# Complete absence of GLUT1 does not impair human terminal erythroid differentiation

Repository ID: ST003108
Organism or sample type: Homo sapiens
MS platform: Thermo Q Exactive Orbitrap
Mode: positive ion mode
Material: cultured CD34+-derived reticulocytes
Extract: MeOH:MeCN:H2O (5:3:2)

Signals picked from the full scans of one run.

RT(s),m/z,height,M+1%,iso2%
189,905.5802,6.5e3,-,-
189,225.1959,6.1e3,-,-
190,135.1168,7.2e3,-,-
190,381.2969,1.8e5,26,-
190,298.3100,3.8e4,-,-
190,132.0768,6.4e3,-,-
191,116.1436,2.5e4,-,-
191,256.2631,5.6e4,-,-
191,603.5097,1.4e4,53,-
191,422.3827,7.8e3,-,-
192,367.3355,2.2e4,-,-
192,385.3461,2.0e4,-,-
192,480.1565,6.1e3,-,-
192,772.5235,5.2e4,50,-
192,234.0969,3.1e4,-,-
192,142.1105,7.9e3,-,-
192,267.1563,7.4e3,-,-
192,512.4152,6.9e3,-,-
193,383.3303,3.0e4,27,-
193,702.2119,7.9e3,-,-
193,955.5886,2.5e4,52,-
193,794.5073,1.6e4,-,-
193,421.3782,1.1e4,-,-
193,339.2866,1.0e4,-,-
193,950.6334,1.0e4,-,-
193,810.4958,8.4e3,-,-
193,159.9692,7.1e3,-,-
194,461.3708,1.1e4,-,-
194,357.1466,7.1e3,-,-
195,284.2944,9.9e4,21,-
195,482.3235,2.2e4,36,-
195,371.1622,1.7e4,-,-
195,504.3052,9.7e3,-,-
195,439.3177,9.2e3,-,-
195,597.4592,6.8e3,-,-
195,799.5386,6.1e3,-,-
196,532.4694,2.4e4,40,-
196,510.4875,1.8e4,32,-
196,424.3625,6.6e3,-,-
196,492.4768,7.9e3,-,-
197,777.2317,3.5e4,76,41
197,89.5073,1.6e4,-,-
197,231.1431,6.4e3,-,-
197,776.2309,4.3e4,-,-
197,781.1867,1.6e4,63,61
197,804.2623,1.6e4,-,-
197,100.0398,1.3e4,-,-
197,106.0403,6.1e3,-,-
198,256.2631,1.8e5,17,-
198,805.2629,1.3e4,75,33
198,200.0930,1.2e4,-,-
198,218.1034,9.1e3,-,-
199,564.3650,7.4e3,-,-
200,86.0436,2.2e4,-,-
200,795.5104,7.9e3,-,-
200,817.5520,1.0e4,-,-
202,123.0792,1.0e5,-,-
202,108.0560,2.1e4,-,-
202,165.0770,1.5e4,-,-
202,84.0451,1.3e4,-,-
202,72.0690,2.1e5,4,-
202,111.0920,1.7e5,-,-
202,126.1027,1.5e5,6,-
202,87.0923,1.5e5,-,-
202,163.0977,1.4e5,8,-
202,336.3254,1.3e5,24,-
202,112.0872,1.3e5,-,-
202,97.0765,9.3e4,-,-
202,98.0718,9.0e4,-,-
202,110.0716,8.5e4,-,-
202,128.1183,7.7e4,-,-
202,95.0609,7.2e4,-,-
202,113.1076,5.3e4,-,-
202,70.0660,5.1e4,-,-
202,137.0821,5.0e4,-,-
202,109.0764,5.0e4,-,-
202,120.0558,4.9e4,-,-
202,124.0507,4.9e4,-,-
202,96.0561,4.8e4,-,-
202,68.0503,4.2e4,-,-
202,96.0687,4.1e4,-,-
202,138.0661,4.1e4,-,-
202,151.0978,3.8e4,-,-
202,148.0868,3.8e4,-,-
202,167.1290,3.2e4,-,-
202,140.1181,3.1e4,-,-
202,150.1025,2.9e4,-,-
202,107.0607,2.8e4,-,-
202,121.0636,2.6e4,-,-
202,135.0790,2.4e4,-,-
202,114.1028,2.4e4,-,-
202,152.1181,2.3e4,-,-
202,101.1078,2.1e4,-,-
202,169.1446,2.0e4,-,-
202,76.0401,1.9e4,-,-
202,175.0979,1.9e4,-,-
202,160.0742,1.8e4,-,-
202,79.0298,1.8e4,-,-
202,84.0563,1.8e4,-,-
202,177.1133,1.7e4,-,-
202,127.0867,1.7e4,-,-
202,141.0850,1.6e4,-,-
202,194.1399,1.5e4,-,-
202,117.0661,1.5e4,-,-
202,75.0561,1.4e4,-,-
202,115.0505,1.4e4,-,-
202,139.0737,1.4e4,-,-
202,82.0658,1.4e4,-,-
202,154.1337,1.3e4,-,-
202,179.1290,1.3e4,-,-
202,181.1446,1.1e4,-,-
202,167.0926,1.1e4,-,-
202,105.0451,1.1e4,-,-
202,94.0531,1.0e4,-,-
202,129.0659,1.0e4,-,-
202,101.0350,9.9e3,-,-
202,142.0974,9.5e3,-,-
202,127.1231,9.5e3,-,-
202,159.0664,9.3e3,-,-
202,142.1338,9.0e3,-,-
202,190.1085,8.6e3,-,-
202,193.1082,8.0e3,-,-
202,319.2991,7.9e3,-,-
202,208.1553,7.8e3,-,-
202,93.0453,7.2e3,-,-
202,139.0501,6.3e3,-,-
202,191.1283,6.1e3,-,-
203,794.5679,3.9e4,-,-
203,712.4900,1.5e4,49,-
203,800.5500,1.4e4,-,-
203,813.5186,1.2e4,-,-
203,382.2711,7.9e3,-,-
203,647.3403,6.8e3,-,-
203,582.2064,6.4e3,-,-
203,690.5614,6.3e3,-,-
204,765.5245,2.2e4,-,-
204,518.3211,9.8e3,-,-
204,195.1227,7.3e3,-,-
204,140.9034,7.1e3,-,-
204,284.2943,1.6e4,-,-
204,515.3700,1.2e4,-,-
204,824.5776,7.2e3,-,-
204,734.4712,7.1e3,-,-
204,90.5076,6.7e3,-,-
205,114.0747,1.2e4,-,-
205,510.4147,8.2e3,-,-
205,497.3423,6.4e3,-,-
205,90.0556,6.1e3,-,-
206,89.5073,1.2e4,-,-
206,496.3390,2.5e4,-,-
206,955.5888,2.5e4,58,-
206,950.6339,1.4e4,-,-
207,134.0712,2.2e4,-,-
207,98.0480,7.6e3,-,-
207,808.4852,6.9e3,-,-
207,140.0817,2.2e5,-,-
207,179.0925,1.9e5,8,-
207,122.0714,1.1e5,9,-
207,136.0869,6.9e4,-,-
207,82.0533,6.8e4,-,-
207,153.1133,6.2e4,-,-
207,138.1025,3.5e4,-,-
207,161.0820,3.4e4,-,-
207,155.1290,3.2e4,-,-
207,71.0612,3.1e4,-,-
207,149.0821,2.4e4,-,-
207,123.0918,1.9e4,-,-
207,111.0556,1.3e4,-,-
207,154.0973,1.3e4,-,-
207,202.1085,1.3e4,-,-
207,742.5669,9.3e3,-,-
207,188.0926,6.8e3,-,-
207,113.0906,6.8e3,-,-
207,129.1023,6.7e3,-,-
207,121.0762,6.6e3,-,-
208,125.1074,2.0e4,-,-
208,298.3101,1.8e4,-,-
208,197.1031,1.4e4,-,-
208,192.1241,1.1e4,-,-
208,112.0953,1.1e4,-,-
208,115.0869,9.1e3,-,-
208,181.1446,7.3e3,-,-
208,178.1085,7.0e3,-,-
208,764.5211,5.0e4,-,-
208,578.3807,2.2e4,30,-
208,786.5035,2.2e4,62,-
208,816.5478,1.9e4,-,-
208,354.3181,1.4e4,-,-
208,421.3783,1.1e4,-,-
208,802.5958,7.2e3,-,-
209,102.0747,8.3e3,-,-
209,600.3626,9.2e3,-,-
209,385.2919,6.9e3,-,-
210,795.5715,1.9e4,-,-
210,215.0888,9.9e3,-,-
210,518.4923,9.0e3,-,-
210,863.5122,8.6e3,-,-
210,558.4849,3.4e4,41,-
210,536.5031,2.6e4,38,-
210,312.3256,2.1e4,-,-
210,126.0663,1.1e4,-,-
210,147.0663,1.0e4,-,-
210,177.0769,9.5e3,-,-
210,150.0661,7.2e3,-,-
210,706.5905,6.6e3,-,-
210,456.3674,6.5e3,-,-
211,152.0817,2.3e4,-,-
211,484.3988,1.9e4,-,-
211,461.3230,1.6e4,-,-
211,112.0509,1.5e4,-,-
211,139.0977,9.9e3,-,-
211,174.0899,7.6e3,-,-
211,615.4429,9.7e3,-,-
211,822.6344,6.2e3,-,-
211,172.1524,6.2e3,-,-
212,233.1146,2.3e4,-,-
212,383.3302,1.2e4,-,-
212,206.0666,8.6e3,-,-
212,810.5257,7.9e3,-,-
212,128.1071,7.2e3,-,-
213,571.4172,1.4e4,-,-
214,213.1094,1.3e5,10,-
214,862.5084,1.6e4,-,-
214,138.9064,1.2e4,-,-
214,401.3409,1.2e4,-,-
214,385.1777,1.0e4,-,-
214,227.1250,9.5e3,-,-
214,301.1406,8.8e3,-,-
214,821.5233,8.4e3,-,-
214,257.1355,8.4e3,-,-
214,544.3363,7.4e3,-,-
214,229.1364,6.3e3,-,-
214,527.3912,2.8e4,-,-
214,522.4356,1.1e4,-,-
214,485.1119,7.4e3,-,-
215,738.5049,2.1e4,51,-
215,728.5556,1.1e4,-,-
215,381.3289,7.1e3,-,-
215,398.3400,6.5e3,-,-
215,815.6910,6.5e3,-,-
215,483.3649,4.4e4,32,-
215,387.3250,3.6e4,-,-
215,254.1566,1.3e4,-,-
215,531.3887,1.3e4,-,-
215,478.4093,1.1e4,-,-
215,793.0520,6.2e3,-,-
216,436.3415,2.6e5,29,5
216,149.0233,1.9e5,8,-
216,429.2396,5.4e4,35,-
216,87.0923,5.0e4,-,-
216,803.5412,4.6e4,-,-
216,279.1587,2.9e4,-,-
216,167.0338,1.1e4,-,-
216,70.0489,8.2e3,-,-
216,471.2241,7.2e3,-,-
216,71.0864,7.1e3,-,-
216,100.0636,2.2e5,-,-
216,85.0767,2.0e5,-,-
216,72.0690,1.4e5,-,-
216,439.3388,2.9e4,-,-
217,463.3312,3.3e4,37,-
217,473.3443,6.6e3,-,-
217,393.2970,2.1e5,24,-
217,371.3151,6.1e4,24,-
217,416.3728,4.6e4,25,-
217,324.3257,1.5e4,-,-
218,495.2993,3.5e4,33,-
218,518.3750,3.4e4,33,-
218,473.3173,3.0e4,33,-
218,792.5478,2.7e4,-,-
218,760.4875,1.0e4,-,-
218,312.3257,8.4e3,-,-
218,409.2708,8.2e3,-,-
218,123.0792,1.3e5,-,-
218,82.0533,9.8e4,-,-
218,175.0980,1.6e4,-,-
218,185.1146,1.4e4,-,-
218,202.1086,1.2e4,-,-
218,197.1032,9.2e3,-,-
218,100.0592,8.8e3,-,-
219,838.5049,1.0e4,-,-
219,140.9034,9.6e3,-,-
219,255.0583,8.9e3,-,-
219,855.2049,8.5e3,66,52
220,471.3439,2.5e4,-,-
220,850.2496,2.0e4,72,58
220,717.6352,9.2e3,-,-
220,752.5183,7.1e3,-,-
220,449.3618,2.3e4,-,-
220,199.0938,1.4e4,-,-
220,494.4194,8.8e3,-,-
220,259.1690,6.6e3,-,-
221,581.4644,6.2e4,48,-
221,383.3302,4.2e4,30,-
221,559.4826,3.5e4,40,-
221,217.1044,2.1e4,-,-
221,604.5402,1.7e4,-,-
221,145.1010,1.5e4,-,-
221,133.1012,1.4e4,-,-
221,426.3722,3.2e4,36,-
221,159.1167,1.0e4,-,-
221,810.5276,8.3e3,-,-
221,641.4783,8.2e3,-,-
221,809.6659,7.8e3,-,-
221,101.1078,7.6e3,-,-
222,87.0923,5.6e4,-,-
222,136.0869,4.4e4,-,-
222,97.0765,4.2e4,-,-
222,140.1181,1.5e4,-,-
222,670.6096,6.4e3,-,-
223,467.1012,2.9e5,41,23
223,462.1456,1.5e5,33,23
223,445.1192,6.5e4,33,21
223,483.0750,3.7e4,34,30
223,213.0867,1.8e4,-,-
223,481.2833,1.3e4,-,-
223,315.1671,1.3e4,-,-
223,684.2019,1.1e4,-,-
223,213.1461,8.4e3,-,-
223,80.9486,2.8e5,-,-
223,934.6381,2.3e5,56,19
223,121.9663,1.9e5,-,-
223,103.9559,1.6e5,-,-
223,171.1853,1.5e5,11,-
223,131.9617,1.3e5,-,-
223,330.2029,1.2e5,16,-
223,184.0579,1.2e5,7,-
223,130.1590,1.2e5,9,-
223,82.9456,1.1e5,-,-
223,289.1765,9.7e4,11,-
223,118.1228,8.7e4,-,-
223,88.1127,8.0e4,-,-
223,105.9541,7.5e4,-,-
223,116.1436,6.5e4,-,-
223,150.1276,5.6e4,-,-
223,248.1633,5.1e4,-,-
223,107.9671,5.0e4,-,-
223,133.9598,4.9e4,-,-
223,962.6692,4.9e4,72,-
223,115.1232,4.7e4,-,-
223,190.9016,4.3e4,-,-
223,88.0763,3.6e4,-,-
223,112.1124,3.5e4,-,-
223,206.8936,3.2e4,-,-
223,204.0977,3.1e4,-,-
223,258.1458,3.1e4,-,-
223,182.1901,2.7e4,-,-
223,180.1017,2.7e4,-,-
223,225.1344,2.4e4,-,-
223,141.0657,2.4e4,-,-
223,135.0028,2.3e4,-,-
223,415.1743,2.2e4,-,-
223,702.2117,2.1e4,67,-
223,136.1120,1.8e4,-,-
223,143.1542,1.8e4,-,-
223,141.1021,1.8e4,-,-
223,155.1541,1.7e4,-,-
223,194.1538,1.6e4,-,-
223,125.0842,1.5e4,-,-
223,146.1537,1.5e4,-,-
223,318.1667,1.4e4,-,-
223,354.8935,1.3e4,-,-
223,342.2631,1.2e4,-,-
223,108.0811,1.1e4,-,-
223,144.1381,1.0e4,-,-
223,164.1433,9.5e3,-,-
224,165.1133,3.1e5,7,-
224,216.9224,3.1e5,-,-
224,173.2010,2.6e5,12,-
224,955.5675,2.5e5,65,25
224,69.0456,2.4e5,-,-
224,128.1434,2.1e5,-,-
224,113.0712,2.0e5,-,-
224,353.2189,1.5e5,-,-
224,184.8887,1.2e5,-,-
224,206.1397,1.0e5,-,-
224,218.9194,9.4e4,-,-
224,242.9250,8.3e4,-,-
224,162.9067,7.6e4,-,-
224,362.9255,6.7e4,-,-
224,288.1925,6.2e4,-,-
224,166.0973,6.1e4,-,-
224,430.9130,5.7e4,-,-
224,207.1238,5.5e4,-,-
224,194.1173,5.2e4,-,-
224,252.8758,4.7e4,-,-
224,178.1224,4.5e4,-,-
224,125.0710,4.2e4,-,-
224,352.8968,4.0e4,-,-
224,213.1415,4.0e4,-,-
224,201.2322,3.8e4,-,-
224,232.8962,3.7e4,-,-
224,420.8840,3.5e4,-,-
224,122.0966,3.4e4,-,-
224,294.9383,3.1e4,-,-
224,116.1072,3.0e4,-,-
224,295.1660,2.9e4,-,-
224,174.9378,2.7e4,-,-
224,86.0970,2.5e4,-,-
224,243.9412,2.4e4,-,-
